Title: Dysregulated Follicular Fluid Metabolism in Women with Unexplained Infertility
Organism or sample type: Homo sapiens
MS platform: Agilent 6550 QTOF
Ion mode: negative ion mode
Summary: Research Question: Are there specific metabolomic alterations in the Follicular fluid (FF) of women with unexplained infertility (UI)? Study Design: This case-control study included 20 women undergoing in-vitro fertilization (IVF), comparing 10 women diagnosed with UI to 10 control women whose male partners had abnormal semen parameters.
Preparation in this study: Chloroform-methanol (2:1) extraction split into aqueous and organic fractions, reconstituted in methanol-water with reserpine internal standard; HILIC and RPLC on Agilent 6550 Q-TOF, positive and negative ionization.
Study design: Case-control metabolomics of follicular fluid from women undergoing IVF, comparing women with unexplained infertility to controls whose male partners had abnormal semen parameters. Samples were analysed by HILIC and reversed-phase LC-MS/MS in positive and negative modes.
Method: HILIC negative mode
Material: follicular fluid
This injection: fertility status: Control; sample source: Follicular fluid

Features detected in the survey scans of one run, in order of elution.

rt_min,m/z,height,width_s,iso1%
15.99,325.1822,1.1e4,180,-
15.99,293.1765,5.8e3,90,-
15.99,397.2031,5.7e3,41,33
15.99,235.9132,2.5e3,77,-
15.99,327.0130,1.8e3,98,-
16.06,325.0155,4.3e3,93,-
16.06,345.0859,3.3e3,140,-
16.06,202.9996,2.9e3,70,15
16.06,298.0218,1.6e3,32,-
16.06,250.9931,1.5e3,83,-
16.08,212.9266,2.4e3,43,-
16.08,274.0497,1.8e3,98,-
16.12,134.8928,2.0e4,193,-
16.12,234.9134,2.0e4,87,-
16.12,326.0240,1.6e3,152,-
16.12,132.8990,1.4e3,176,-
16.16,350.8511,5.3e3,24,-
16.16,291.0816,2.9e3,23,-
16.16,177.0181,2.7e3,97,-
16.16,210.9994,1.4e3,31,-
16.24,417.0704,9.4e3,172,27
16.24,136.8899,7.7e3,173,-
16.24,152.0009,6.4e3,26,-
16.24,352.8483,2.8e3,20,-
16.24,196.8936,2.2e3,187,-
16.24,146.9870,1.3e3,78,-
16.27,348.8541,4.7e3,24,-
16.27,135.8933,2.6e3,190,-
16.27,116.9264,2.0e3,92,-
16.27,163.0028,1.7e3,95,-
16.27,190.9955,1.4e3,76,-
16.29,196.9862,1.6e3,51,-
16.33,124.9901,6.3e4,19,3
16.33,152.9959,2.1e3,24,-
16.33,106.9791,1.9e3,19,-
16.33,115.9193,1.8e3,73,-
16.33,126.9027,1.4e3,51,-
16.33,137.0235,1.3e3,55,-
16.40,351.1243,6.0e3,24,17
16.40,288.9064,3.2e3,56,-
16.40,218.9909,2.9e3,41,-
16.40,213.0129,1.5e3,32,-
16.40,230.9865,1.3e3,40,-
16.43,204.9898,2.3e3,37,-
16.43,215.0239,2.0e3,17,-
16.43,192.9885,1.7e3,36,-
16.43,116.9943,1.7e3,55,-
16.43,216.9894,1.4e3,32,-
16.48,245.0917,1.7e5,17,14
16.48,247.0392,2.7e4,109,13
16.48,232.9226,2.1e4,38,-
16.48,208.9329,1.8e4,49,13
16.48,203.0807,1.4e4,15,12
16.48,172.9572,8.1e3,45,-
16.48,116.0351,6.3e3,20,-
16.48,116.0488,4.7e3,20,11
16.48,201.1008,3.9e3,19,-
16.48,233.9226,3.8e3,26,-
16.48,292.8892,2.7e3,26,19
16.48,214.9130,2.2e3,36,-
16.48,281.0657,1.9e3,17,-
16.52,286.9101,5.5e3,38,-
16.52,128.0086,3.6e3,15,-
16.52,158.9770,2.7e3,22,19
16.52,194.9054,2.0e3,70,-
16.52,134.9745,1.7e3,25,-
16.58,172.9899,7.4e3,30,-
16.58,258.9193,6.9e3,37,-
16.58,155.8641,2.9e3,69,-
16.58,130.8876,2.7e3,16,-
16.58,218.9872,1.8e3,19,-
16.61,153.8670,5.0e3,50,-
16.61,128.8903,2.3e3,17,-
16.65,198.9532,4.2e3,26,-
16.65,312.9054,2.3e3,19,-
16.70,219.8436,1.7e4,15,-
16.70,255.8203,1.4e4,13,-
16.70,257.8173,1.3e4,15,-
16.70,221.8411,1.2e4,15,8
16.70,259.8141,5.1e3,15,-
16.70,184.8754,1.8e3,13,-
16.76,174.9543,2.6e4,31,4
16.76,164.9253,7.3e3,45,-
16.76,130.9644,3.6e3,29,-
16.76,276.9311,1.7e3,35,-
16.80,161.8406,1.9e4,15,-
16.80,159.8437,1.7e4,18,-
16.80,163.8379,9.4e3,18,-
16.80,330.9173,1.8e3,39,28
16.80,257.9208,1.7e3,26,-
16.80,259.9194,1.4e3,38,-
16.83,166.8323,8.9e3,24,-
16.83,165.8348,3.7e3,15,-
16.83,161.9470,1.5e3,29,-
16.90,166.9228,2.2e3,38,-
16.92,164.8349,6.1e4,26,-
16.96,160.8409,2.2e5,22,-
16.96,162.8380,2.1e5,22,-
16.96,158.8452,1.2e4,23,-
17.13,170.8318,1.3e5,31,5
17.13,174.8267,4.7e4,37,-
17.13,442.5577,1.9e3,14,-
17.13,178.8225,1.8e3,26,-
17.13,444.5558,1.7e3,14,-
17.15,168.8347,8.4e4,34,-
17.15,255.8200,1.3e4,113,10
17.15,176.8242,1.2e4,34,-
17.15,221.8404,1.0e4,111,-
17.15,259.8138,4.0e3,107,-
17.15,308.6922,2.4e3,14,-
17.15,306.6951,2.4e3,14,-
17.15,304.6974,1.9e3,14,-
17.15,310.6900,1.5e3,12,-
17.15,110.9410,1.4e3,18,-
17.15,446.5537,1.4e3,9,-
17.15,158.9093,1.3e3,12,-
17.15,440.5609,1.3e3,14,-
17.17,173.8294,5.9e3,40,-
17.17,175.8263,2.1e3,39,-
17.17,220.8431,1.8e3,31,-
17.17,136.8675,1.7e3,21,-
17.17,138.8678,1.3e3,14,-
17.39,175.0413,1.2e4,109,13
17.57,220.8459,1.3e3,11,-
17.72,220.8421,1.6e3,12,-
17.79,247.0386,2.9e3,77,-
17.81,249.0371,1.3e3,78,-
17.88,184.8743,2.6e3,110,-
17.93,220.8456,1.7e3,69,-
18.20,230.9539,1.4e3,73,-
18.44,184.9483,1.4e3,68,-
18.70,148.8620,5.1e3,109,-
18.70,130.8873,2.5e3,106,-
18.73,146.8650,1.2e4,111,-
18.73,128.8902,2.4e3,102,-
18.83,144.8680,1.3e4,110,-
18.83,132.8845,1.3e3,96,-
18.83,166.9228,1.3e3,53,-
19.06,154.8984,3.7e3,152,-
19.06,178.9757,2.5e3,53,-
19.08,228.8498,2.2e3,68,-
19.08,310.8775,1.5e3,21,-
19.10,312.8779,4.9e3,6,-
19.10,314.8780,4.1e3,9,-
19.10,207.8351,2.0e3,22,-
19.10,311.8803,1.6e3,9,-
19.10,313.8769,1.3e3,9,-
19.11,200.8036,2.6e3,38,-
19.13,205.8378,2.3e3,22,-
19.16,156.8950,2.3e3,164,-
19.18,125.8717,1.5e3,28,-
19.18,172.8892,1.3e3,15,-
19.18,127.8691,1.3e3,32,-
19.19,203.7976,1.7e3,54,-
19.19,230.8449,1.6e3,103,-
19.19,157.8614,1.4e3,34,-
19.19,161.8438,1.3e3,51,-
19.23,232.8435,1.9e3,36,-
19.24,245.0911,3.2e3,77,18
19.24,259.8085,2.0e3,189,-
19.24,133.0131,1.5e3,22,-
19.24,330.8660,1.5e3,10,-
19.26,132.9958,1.4e3,28,-
19.29,208.8652,2.6e3,89,-
19.29,259.8061,1.5e3,11,-
19.33,314.8894,2.4e3,11,-
19.33,234.8807,1.5e3,33,-
19.36,268.8682,1.8e3,26,-
19.42,174.0387,2.2e3,93,-
19.44,230.7645,1.0e4,171,-
19.47,294.8360,1.5e3,23,-
19.49,334.6549,1.3e3,30,-
19.51,236.7571,5.1e3,172,-
19.51,265.8229,1.5e3,16,-
19.51,207.8357,1.3e3,45,-
19.55,232.7622,1.8e4,169,-
19.55,234.7596,1.4e4,168,-
19.57,268.8643,1.7e3,7,-
19.67,250.8576,4.5e3,151,-
19.72,133.0129,1.3e3,123,-
19.77,223.8299,5.6e3,162,-
19.84,284.8408,1.3e3,78,-
19.87,136.9156,1.4e3,73,-
19.92,232.8422,1.6e3,19,-
19.92,234.8818,1.5e3,22,-
19.95,272.8396,1.8e3,195,-
19.95,230.8433,1.4e3,19,-
19.95,388.8257,1.3e3,49,-
19.97,268.8688,1.9e3,25,-
19.97,190.8567,1.3e3,66,-
19.98,330.8683,2.8e3,106,-
19.98,412.8748,1.8e3,41,-
20.02,292.8347,1.5e3,66,-
20.03,276.8235,1.4e3,72,-
20.05,268.8655,1.9e3,22,-
20.05,428.8453,1.4e3,95,-
20.08,198.9156,8.6e3,135,-
20.15,412.8712,1.8e3,7,-
20.15,319.8098,1.4e3,120,-
20.15,388.8268,1.3e3,68,-
